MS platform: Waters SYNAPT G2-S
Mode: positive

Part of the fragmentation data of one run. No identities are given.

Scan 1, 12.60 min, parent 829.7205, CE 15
237.1803 7
406.4410 4
433.1171 4
488.4531 8
489.7390 7
523.4675 3
551.4799 6
551.4925 4
566.5106 10
573.4830 27
574.4718 5
574.4874 3
575.4754 5
576.8307 4
595.8715 4
600.8463 7
661.1879 5
720.0764 6
735.1265 5
747.3651 4
766.9822 4
785.5627 5
829.7188 100

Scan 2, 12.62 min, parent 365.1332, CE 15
148.0726 25
251.0444 23
308.9258 100
309.0703 25
327.2275 31
365.1323 97

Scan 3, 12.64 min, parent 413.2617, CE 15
114.0830 22
114.8589 26
131.8377 23
143.8279 29
170.8591 28
171.0132 23
181.9529 22
186.9411 34
198.8383 40
202.0692 22
203.2172 60
204.2620 41
226.2759 44
233.0585 28
251.1709 22
252.1430 25
255.1138 24
257.8078 22
260.8322 26
264.9624 47
266.2411 24
266.9068 28
283.8798 22
299.1372 34
300.1830 71
308.1590 24
317.0755 26
328.2426 22
332.4073 35
333.3732 41
336.6993 100
356.2401 31
366.7313 24
376.0918 37
385.8445 28
403.6677 26

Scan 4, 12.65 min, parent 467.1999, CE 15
198.9615 41
256.2376 21
279.0763 23
279.7405 23
311.0876 94
337.9085 55
352.2083 27
355.0734 100
355.0905 59
365.1941 23
371.0991 44
417.4094 36
421.9565 23
429.9703 45
433.2865 23
435.9803 24
444.2193 76
467.2014 68

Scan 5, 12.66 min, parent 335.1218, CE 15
123.8519 81
155.0844 42
170.0742 67
210.0628 50
241.2748 100
248.9926 56
249.1037 67
275.1766 72
321.7096 61

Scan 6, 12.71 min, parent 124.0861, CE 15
101.2617 31
101.4616 42
107.0588 72
108.5925 22
111.5416 22
112.5031 27
116.8364 25
124.0831 100

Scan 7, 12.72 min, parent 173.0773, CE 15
127.8562 20
130.0664 100
133.0754 16
144.0928 39

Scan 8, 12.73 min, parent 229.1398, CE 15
111.9878 28
131.0607 40
145.0849 25
147.0641 46
149.0871 100
159.0878 72
164.0926 88
171.1034 26
190.0414 44
191.1290 51
192.9081 39
212.2383 51
213.1122 49
229.1395 28

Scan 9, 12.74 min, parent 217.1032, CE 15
102.0458 43
119.0851 24
132.0361 35
134.0731 23
148.0868 40
159.0891 39
160.0851 27
163.0946 24
174.1269 76
175.1404 26
190.1284 31
202.1283 63
217.1072 100

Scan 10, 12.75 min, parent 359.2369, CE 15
163.1057 6
172.1123 10
267.7676 9
277.7275 5
300.1516 10
333.1704 5
359.2369 100

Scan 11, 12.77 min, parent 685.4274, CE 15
126.9931 8
136.0373 8
165.0664 14
168.9019 8
207.0289 17
209.0310 14
221.0854 8
221.1274 10
221.8002 10
222.0840 9
227.1966 10
268.9718 13
281.0486 9
310.8100 7
332.0058 10
341.0182 31
343.0175 7
356.0630 22
431.0779 9
433.4666 13
470.1625 9
475.3745 8
494.1989 9
499.6014 8
531.2442 13
569.2790 7
582.2045 11
593.4917 10
596.0243 7
615.1005 11
616.2229 10
662.7849 10
664.3951 11
678.4282 9
679.2197 8
685.4235 100

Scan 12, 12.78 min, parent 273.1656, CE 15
105.0704 31
132.0788 21
159.0900 15
160.1089 17
162.1313 40
164.1332 35
174.0632 16
174.0904 35
174.1270 15
189.1525 26
215.1078 36
237.0187 38
245.7415 19
261.2872 15
267.2193 32
273.1654 100

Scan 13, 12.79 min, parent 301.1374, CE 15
103.0550 44
149.0476 33
201.1223 33
202.1204 31
214.1305 100
224.1171 64
246.2197 31
253.1141 58

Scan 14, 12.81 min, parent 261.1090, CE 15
106.0661 65
120.0751 62
162.1281 58
193.1447 100
215.1567 62
246.0860 62

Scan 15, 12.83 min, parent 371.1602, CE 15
109.0801 38
154.0794 100
165.1339 31
184.1715 29
189.7835 24
195.8115 31
198.8634 32
217.0702 38
222.7646 29
222.8298 38
230.1241 29
237.7617 43
241.1177 41
247.9241 26
257.8454 29
260.7334 29
272.0909 60
272.8810 34
273.2821 36
275.9255 33
281.8773 34
283.2711 48
284.1810 33
291.8418 45
303.1914 55
323.2659 47
327.1783 29
341.2644 48
342.9490 28
343.0343 33
344.2103 26
352.2686 34
357.1480 26
359.0644 31
362.3477 24
371.1610 69

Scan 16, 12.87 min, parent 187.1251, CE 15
102.9661 68
122.0850 100
147.1044 86

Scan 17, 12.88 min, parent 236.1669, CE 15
111.0566 88
149.0965 79
182.0994 48
196.0845 61
196.1041 100
198.0801 45
198.2186 45
200.1464 52

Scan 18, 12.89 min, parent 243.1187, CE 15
116.0621 36
120.0782 68
124.0858 100
124.0899 71
149.1167 82
160.1119 70
168.0876 53
173.1051 48
190.1326 46
192.0906 44
203.1285 44

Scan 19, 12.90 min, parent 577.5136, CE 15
210.2193 22
224.7421 12
237.9955 13
251.2019 20
255.2098 23
259.3131 11
265.2500 14
265.8649 17
288.9442 15
335.3263 11
336.0494 11
352.9530 16
369.2271 17
381.1356 15
385.8122 11
390.3034 15
406.3946 27
411.8629 14
415.6550 23
416.7905 17
452.0575 11
457.1749 29
469.7917 14
476.7046 13
480.3338 18
499.2014 13
504.8076 16
508.5564 16
511.2209 12
515.7792 22
537.6282 17
552.7714 19
553.0219 11
557.3478 12
573.4219 21
577.5135 100

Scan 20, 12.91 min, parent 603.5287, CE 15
107.0845 14
109.0983 10
158.1872 8
181.0420 10
216.8833 14
220.0991 8
265.2546 8
293.0034 11
352.8566 9
356.9843 15
381.4045 10
434.6808 9
443.9327 27
502.7320 7
517.0715 9
525.5108 11
550.5792 8
550.8691 10
568.6412 7
585.4483 20
603.5287 100

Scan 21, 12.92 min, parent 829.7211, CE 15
102.9857 8
246.2132 6
441.0191 13
450.9513 5
491.3197 11
526.4755 7
551.4873 6
551.5034 10
579.5804 19
662.4697 6
727.3600 6
733.9022 5
754.8971 14
766.5352 10
777.2292 16
784.0248 14
789.4509 10
813.8856 14
817.3375 7
829.7143 100
829.7278 41

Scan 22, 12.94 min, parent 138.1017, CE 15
109.0732 76
121.0394 100
138.1019 95

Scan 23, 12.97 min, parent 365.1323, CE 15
106.1238 77
167.0831 90
260.1443 58
266.7853 97
338.8894 100
359.0601 58

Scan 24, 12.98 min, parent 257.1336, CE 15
148.0846 100
150.1259 65
157.0865 43
165.1198 69
216.1109 69
249.0933 37

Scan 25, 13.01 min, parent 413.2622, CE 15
120.9455 22
181.1160 39
183.1612 53
185.8581 19
212.1491 25
233.0950 27
263.1314 27
289.1035 17
300.2324 30
301.1346 16
310.1886 22
367.1483 38
371.1577 100
372.1625 38
399.8851 45
413.2569 36
413.2667 29

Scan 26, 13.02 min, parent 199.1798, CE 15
129.0694 84
145.0767 100
156.0793 59
168.0793 59
170.0711 56
176.0299 47

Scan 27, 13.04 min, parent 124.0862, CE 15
119.1161 23
124.0875 100

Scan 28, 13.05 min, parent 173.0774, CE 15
104.0570 36
111.9954 100
115.0511 64
129.0595 36
132.0800 36
171.0851 41

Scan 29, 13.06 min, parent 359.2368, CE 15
113.0486 6
146.0605 3
192.0680 4
212.8979 7
246.1580 3
268.2982 8
317.2093 3
359.2390 100

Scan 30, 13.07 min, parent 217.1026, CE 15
103.0527 55
115.0569 40
123.0936 50
132.0797 43
144.0745 92
152.1171 67
156.1391 50
158.0827 45
159.0812 50
160.0968 38
162.1029 100
175.0950 38
192.0740 73
217.1010 43

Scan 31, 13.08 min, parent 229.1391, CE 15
129.0446 25
132.0613 15
132.0662 58
143.0688 31
144.0786 49
173.0799 100
187.1184 55
188.1199 30
189.1111 30
190.1011 39
195.7809 27
199.0977 27
229.1404 41

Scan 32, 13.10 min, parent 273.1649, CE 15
100.0202 33
127.9681 32
128.1539 25
136.9684 27
156.2003 38
157.0881 20
159.1300 20
176.1165 26
188.0641 39
216.7804 35
219.9632 20
226.8212 24
235.0092 20
237.1532 35
244.8379 32
253.8297 39
256.1378 20
256.1524 43
257.1708 30
260.8992 33
261.8638 26
265.2357 22
273.1627 100

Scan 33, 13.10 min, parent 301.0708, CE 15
147.0792 100
160.9402 74
170.1196 44
215.1215 53
239.1265 62
239.8609 62
261.7910 56
266.1315 62
284.8485 47

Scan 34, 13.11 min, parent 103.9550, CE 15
102.6819 100

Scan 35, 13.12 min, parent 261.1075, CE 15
119.0720 38
147.1034 73
148.1121 43
152.1195 57
177.1101 100
195.0962 51
216.0990 62
219.1180 54

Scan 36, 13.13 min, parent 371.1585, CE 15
189.0488 59
269.1528 100
313.1953 70

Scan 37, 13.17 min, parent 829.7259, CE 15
114.0943 4
189.1978 4
205.1410 5
230.8061 5
236.7466 4
243.2129 6
270.7756 6
289.7868 4
352.2462 4
421.0330 4
436.3086 5
479.1442 5
481.1057 5
491.0062 6
500.9140 5
503.9984 5
506.5821 5
514.0455 6
525.0495 4
534.5439 5
549.4535 6
551.4928 5
551.5079 7
613.2818 4
614.1196 10
643.5708 4
646.6243 5
660.7948 8
671.7056 4
704.8962 4
704.9600 4
721.1951 4
754.5712 5
792.0908 6
801.1027 9
829.7191 100

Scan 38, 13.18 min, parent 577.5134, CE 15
109.0989 30
113.0949 29
165.1644 15
184.8818 10
186.9754 9
205.9966 11
245.2280 18
279.0696 7
280.1958 9
283.8051 12
291.9104 10
355.0683 9
420.0874 11
433.7058 15
456.3367 14
457.3329 8
483.3484 9
488.3034 17
488.5693 28
520.9630 23
530.2443 9
533.8589 9
569.0844 15
577.5129 100

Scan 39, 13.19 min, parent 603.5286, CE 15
108.9635 17
135.1188 10
136.1203 17
138.0979 22
184.8863 10
199.7829 14
203.0229 9
266.2563 12
366.2581 10
371.0276 14
389.2467 11
401.2214 15
466.9833 16
476.2829 19
496.0287 17
603.5244 100

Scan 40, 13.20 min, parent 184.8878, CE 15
111.0562 79
117.0569 100
142.0746 96
156.0815 71
158.0951 100
172.1094 63
